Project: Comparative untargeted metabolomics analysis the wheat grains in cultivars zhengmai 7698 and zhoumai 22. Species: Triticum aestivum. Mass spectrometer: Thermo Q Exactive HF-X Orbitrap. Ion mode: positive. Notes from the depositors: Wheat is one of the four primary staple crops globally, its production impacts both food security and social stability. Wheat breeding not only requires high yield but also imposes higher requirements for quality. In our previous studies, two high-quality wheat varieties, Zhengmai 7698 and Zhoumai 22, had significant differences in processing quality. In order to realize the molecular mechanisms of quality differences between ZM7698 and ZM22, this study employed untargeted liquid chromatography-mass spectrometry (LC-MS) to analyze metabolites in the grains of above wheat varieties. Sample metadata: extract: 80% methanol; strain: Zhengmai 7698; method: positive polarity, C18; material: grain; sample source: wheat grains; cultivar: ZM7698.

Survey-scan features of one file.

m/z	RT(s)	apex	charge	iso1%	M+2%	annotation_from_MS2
294.9425	31	3.5e7	-	-	-
116.9861	32	3.1e8	1	2	1
143.0340	32	2.7e7	1	7	-
149.0122	32	2.7e8	1	4	1
134.9966	32	7.7e7	1	2	-
221.1287	32	3.8e7	1	14	-	C12H17N2O2+
133.0347	32	2.8e7	1	13	18
282.2795	33	3.5e7	1	19	-
118.9796	33	4.2e7	-	-	-
163.9768	34	5.6e7	1	5	-
127.0392	36	3.1e7	-	-	-
149.9611	57	2.9e7	-	-	-
149.9611	63	3.2e7	1	2	-
133.0346	66	4.7e7	-	-	-
101.0088	66	3.3e7	1	4	-
119.0191	68	1.8e8	1	2	18
133.0346	68	8.5e7	1	3	17
101.0088	68	6.4e7	1	2	18
132.9983	68	4.8e7	1	14	31
147.0502	68	4.3e7	1	4	16
232.9995	68	4.1e7	1	26	29
153.9672	68	3.3e7	-	-	-
105.0037	68	3.3e7	-	-	-
147.0139	68	2.9e7	1	12	19
120.0200	68	2.6e7	1	11	3
145.0346	68	1.8e8	1	3	16
218.9838	68	7.9e7	1	25	30
159.0503	68	6.7e7	1	4	15
127.0242	68	4.2e7	1	4	12
161.1285	70	4.5e7	1	7	-	C7H17N2O2+
127.1231	71	9.7e7	1	8	-
147.1128	71	5.1e7	1	7	-
130.0864	71	3.0e7	1	7	-
320.8663	72	3.0e7	1	15	36
290.8470	74	3.4e8	1	3	30
122.9246	74	1.8e8	1	1	18
542.7312	74	1.6e8	1	7	51
206.8860	74	1.1e8	1	2	22
458.7698	74	9.8e7	1	5	45
274.8733	74	3.7e7	1	4	21
526.7575	74	3.6e7	1	6	46
374.8086	74	3.4e7	1	6	35
251.0307	74	8.9e7	1	6	15
213.0750	75	4.8e7	1	6	7
465.0408	75	4.4e7	1	14	15
292.9339	75	3.7e7	-	-	-
208.9726	75	2.4e8	1	5	15
189.1599	75	1.0e8	1	10	-	C9H21N2O2+
378.9820	75	4.9e7	1	8	20
236.0798	75	4.9e7	-	-	-
381.0789	76	8.4e8	1	15	7
175.1190	76	4.8e8	1	7	-
198.1239	76	6.8e7	1	9	-	C9H16N3O2+
156.0769	76	3.4e7	1	8	-
112.8960	76	3.3e7	-	-	-
154.1340	76	3.1e7	1	9	-
187.1443	76	2.8e7	-	-	-	C9H19N2O2+
455.0120	76	2.8e7	1	13	44
133.0608	77	4.8e8	1	5	-
171.0167	77	1.2e8	1	4	7
222.0293	77	6.6e7	1	5	7
134.0448	77	6.6e7	-	-	-
475.1770	77	4.3e7	1	19	4
116.0345	77	3.3e7	1	4	-
130.0500	77	4.5e7	-	-	-
134.0448	78	8.3e7	1	6	-
309.0582	78	4.1e7	1	11	8
184.0734	78	4.2e8	1	5	1
296.0659	78	2.3e8	1	9	7	C8H20NO6P [M+K]+
147.0764	78	5.5e7	1	6	-
258.1100	79	1.2e9	1	10	1
104.1073	79	5.7e8	1	9	-	C5H14NO+
221.0424	79	4.5e7	1	7	-
120.0658	79	4.3e7	-	-	-
280.0922	79	3.2e7	1	9	-	Glycero-3-phosphocholine, C8H20NO6P [M+Na]+
148.0603	79	4.2e8	1	6	-
221.1861	79	1.4e8	1	10	-	C10H25N2O3+
222.0199	79	1.0e8	1	6	8
184.0639	80	2.3e8	1	5	4
156.0421	80	2.2e8	1	5	7
375.1890	80	3.1e7	-	-	-
273.1211	81	7.4e7	1	10	7
257.1472	81	4.4e7	1	11	-
140.0683	81	4.1e7	-	-	-
118.0862	81	1.7e10	1	5	1
455.1161	81	6.2e7	1	15	8
132.1020	81	4.8e7	-	-	-
352.2442	81	3.6e7	1	15	-
235.1650	81	1.1e9	1	11	1
119.0836	81	8.2e7	1	5	-
652.2293	82	8.6e7	1	27	-
159.0513	82	3.7e7	-	-	-
637.2297	82	3.5e7	-	-	-
490.1766	82	3.5e7	1	19	-
116.0709	82	4.2e7	-	-	-
138.0549	83	2.0e8	-	-	-
146.0924	83	1.0e8	-	-	-
189.1235	83	2.7e7	-	-	-
127.0391	83	1.8e8	-	-	-
543.1319	83	4.3e8	1	20	9
381.0791	83	3.2e8	1	13	7
363.0687	83	7.9e7	1	14	7
145.0496	83	7.9e7	1	7	-
705.1848	83	7.5e7	1	27	13
665.1688	83	4.6e7	1	29	11
525.1216	83	3.2e7	1	20	8
138.0549	84	2.5e8	1	8	-
176.0919	84	5.1e7	1	9	-
162.1125	84	4.9e7	1	7	-
127.0390	85	2.0e8	1	6	-
146.0923	85	1.9e8	1	6	2
325.1128	85	1.1e8	1	13	-
348.0702	85	1.1e8	1	10	2
116.0708	85	1.1e8	1	6	23
263.1714	85	7.5e7	1	10	-
465.2078	85	7.2e7	1	22	4
268.1040	85	6.7e7	1	11	-
136.0618	85	5.7e7	1	6	-
144.1019	85	5.0e7	1	8	-
109.0287	85	3.6e7	-	-	-
260.1969	85	3.2e7	1	13	-
487.1657	85	2.9e7	1	27	-
289.0918	85	2.8e7	1	17	-	C12H17O8+
649.2187	85	2.7e7	1	22	-
238.0922	85	2.7e7	1	9	-	C8H16NO7+
308.0906	85	5.8e8	1	11	5
267.0863	85	3.0e7	1	18	-
229.1546	86	4.3e8	1	12	1
241.1546	86	1.6e8	1	13	-	C12H21N2O3+
152.0567	86	4.3e7	-	-	-
644.2394	86	3.3e7	1	28	9	C25H42NO18+
119.0899	87	1.6e8	-	-	-
160.1332	87	2.5e8	1	8	-	C8H18NO2+
138.0549	87	1.1e8	-	-	-
460.2023	88	5.7e7	1	20	5	C17H34NO13+
622.2551	88	5.4e7	1	26	7
360.1499	89	3.8e7	1	14	-
522.2029	90	4.2e7	1	21	-
689.2108	90	4.5e7	-	-	-
527.1580	91	3.1e8	1	21	5
365.1051	91	2.3e8	1	14	3
524.1499	91	3.3e7	2	41	-
443.1233	92	4.1e7	2	35	-
396.0349	92	3.9e7	1	19	4
275.9927	93	4.3e7	1	4	-
272.0652	94	3.2e7	1	5	-
123.0442	94	3.1e7	1	8	-
182.0813	94	8.1e7	1	9	-
136.0757	94	4.2e7	1	9	-
165.0547	94	2.8e7	1	9	-
348.0703	105	3.6e7	-	-	-
160.1333	108	3.3e7	-	-	-	C8H18NO2+
689.2108	110	5.5e7	1	28	8
124.0394	111	5.4e7	1	7	-
465.2078	111	4.1e7	1	21	4
146.0923	112	2.4e8	1	6	-
308.0908	118	4.3e8	1	11	5
229.1547	129	2.8e8	1	12	1	C11H21N2O3+
215.0163	131	4.4e7	1	6	1
160.1332	134	1.8e8	1	9	-	C8H18NO2+
149.9611	150	2.6e7	-	-	-
149.9611	157	2.8e7	-	-	-
163.9767	161	8.7e7	1	3	1
182.0814	172	4.5e7	1	10	-	C9H12NO3+
136.0618	190	2.7e7	-	-	-
136.0618	195	3.0e7	-	-	-
136.0618	207	4.9e7	1	6	-
132.1019	208	1.3e8	1	0	-
268.1039	208	1.0e8	1	11	-
136.0618	240	2.8e7	-	-	-
149.9610	257	2.9e7	-	-	-
152.0567	277	4.0e7	1	6	-
174.1490	283	3.3e7	1	10	-	C9H20NO2+
649.1942	285	5.2e8	1	29	7
681.1308	285	3.8e7	1	30	21
680.1241	285	3.5e7	-	-	-
665.1684	285	3.2e7	1	27	12
644.2394	286	1.9e8	1	28	7	C25H42NO18+
333.0835	286	7.4e7	2	30	-
267.0862	286	6.5e7	1	15	2
207.0653	286	5.0e7	1	13	-	C11H11O4+
487.1421	288	6.9e7	1	22	5
679.2052	288	8.1e7	1	29	8	C26H40NaO19+
674.2499	288	2.9e7	1	32	9
171.0652	288	2.8e7	1	8	-
130.1591	290	4.1e7	-	-	-
374.1081	292	6.5e7	1	16	4
265.0796	294	5.9e7	1	11	-
127.0503	294	5.0e7	1	6	4
164.9846	294	3.5e7	-	-	-
120.0809	300	6.5e8	1	0	-
166.0862	300	6.0e8	1	11	-
121.0843	300	6.2e7	1	4	-
474.1732	301	3.3e7	1	22	-
345.1305	302	4.2e7	1	16	-
116.9862	302	3.2e7	-	-	-
404.1528	303	3.1e7	1	17	3
631.1846	303	3.8e7	1	28	7	C25H36NaO17+
220.1181	304	9.9e7	1	10	1
525.3073	305	1.4e8	1	33	6
